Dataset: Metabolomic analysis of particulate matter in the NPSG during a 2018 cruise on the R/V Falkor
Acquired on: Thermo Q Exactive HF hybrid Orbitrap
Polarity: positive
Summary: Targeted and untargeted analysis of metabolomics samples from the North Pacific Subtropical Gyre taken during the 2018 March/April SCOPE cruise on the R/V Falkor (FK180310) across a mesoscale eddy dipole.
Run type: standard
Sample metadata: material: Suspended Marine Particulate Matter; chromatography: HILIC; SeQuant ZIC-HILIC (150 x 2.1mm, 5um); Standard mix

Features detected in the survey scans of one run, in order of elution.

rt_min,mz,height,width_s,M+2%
12.71,123.007,6.8e4,244,-
12.71,74.072,3.8e4,22,-
12.71,246.134,3.8e4,15,-
12.71,122.689,3.6e4,25,-
12.71,183.034,3.5e4,19,-
12.71,119.036,3.4e4,18,-
12.73,202.180,4.0e4,8,-
12.73,85.077,3.4e4,9,-
12.76,122.969,5.5e4,10,-
12.78,103.051,4.4e4,20,-
12.78,542.940,3.7e4,9,-
12.79,454.961,4.4e4,87,-
12.79,163.133,4.1e4,25,-
12.79,147.117,3.8e4,7,-
12.79,149.082,3.8e4,6,-
12.79,341.196,3.7e4,14,-
12.82,217.006,3.9e4,6,-
12.84,198.025,6.2e4,11,-
12.84,364.196,4.4e4,17,-
12.84,269.175,4.4e4,79,-
12.84,185.154,4.1e4,7,-
12.84,72.045,4.0e4,15,-
12.84,98.069,4.0e4,39,-
12.84,220.118,3.8e4,27,-
12.84,192.954,3.7e4,40,-
12.84,135.102,3.6e4,56,-
12.84,184.181,3.4e4,28,-
12.85,95.050,9.1e4,23,-
12.85,109.029,7.6e4,19,-
12.85,167.143,3.5e4,10,-
12.87,165.064,7.0e4,34,-
12.90,200.042,1.2e5,244,-
12.90,176.025,6.0e4,176,-
12.90,324.033,3.7e4,15,-
12.90,306.155,3.6e4,10,-
12.90,90.055,3.5e4,16,-
12.91,101.028,6.8e4,58,-
12.91,225.148,4.1e4,22,-
12.91,234.001,3.8e4,15,-
12.93,171.959,5.8e4,142,-
12.93,234.185,5.3e4,17,-
12.93,868.138,4.8e4,65,-
12.93,183.035,4.6e4,15,-
12.93,503.912,4.0e4,90,-
12.93,302.196,3.8e4,37,-
12.93,100.087,3.7e4,52,-
12.93,160.097,3.6e4,20,-
12.93,229.107,3.5e4,23,-
12.93,153.074,3.5e4,14,-
12.93,278.212,3.3e4,11,-
12.94,142.123,3.6e4,15,-
12.94,83.050,3.5e4,15,-
12.96,96.056,4.2e4,10,-
12.96,144.102,3.8e4,10,-
12.96,346.222,3.7e4,21,-
12.96,311.185,3.5e4,8,-
12.96,142.086,3.4e4,12,-
12.97,195.974,5.4e4,122,-
12.97,180.102,4.0e4,8,-
12.97,105.066,3.5e4,11,-
12.99,171.005,5.9e4,36,-
12.99,111.067,5.6e4,117,-
12.99,123.092,5.0e4,111,-
12.99,142.048,4.9e4,51,-
12.99,199.133,4.5e4,83,-
12.99,320.170,4.4e4,11,-
12.99,290.269,4.1e4,35,-
12.99,202.180,3.9e4,28,-
12.99,112.062,3.8e4,7,-
12.99,297.049,3.7e4,26,-
12.99,253.180,3.5e4,23,-
13.00,228.123,4.8e4,67,-
13.00,195.088,4.0e4,14,-
13.00,149.082,3.9e4,11,-
13.00,130.098,3.7e4,41,-
13.00,341.196,3.6e4,18,-
13.02,98.097,4.2e4,88,-
13.02,151.035,3.8e4,36,-
13.03,164.128,4.4e4,32,-
13.05,290.196,4.3e4,63,-
13.05,302.160,3.8e4,32,-
13.05,266.160,3.3e4,22,-
13.06,500.948,4.2e4,17,-
13.06,251.128,3.4e4,8,-
13.08,83.039,3.6e4,6,-
13.09,398.968,4.9e4,56,-
13.09,228.069,4.3e4,107,-
13.09,123.394,4.0e4,13,-
13.11,115.095,3.9e4,85,-
13.11,246.134,3.9e4,7,-
13.11,108.081,3.7e4,24,-
13.11,119.036,3.5e4,8,-
13.11,251.164,3.4e4,7,-
13.11,183.036,3.4e4,8,-
13.12,129.066,3.4e4,21,-
13.12,217.006,3.4e4,25,-
13.14,99.041,4.4e4,43,-
13.14,191.107,3.8e4,14,-
13.15,234.001,3.5e4,15,-
13.17,441.111,6.2e4,16,-
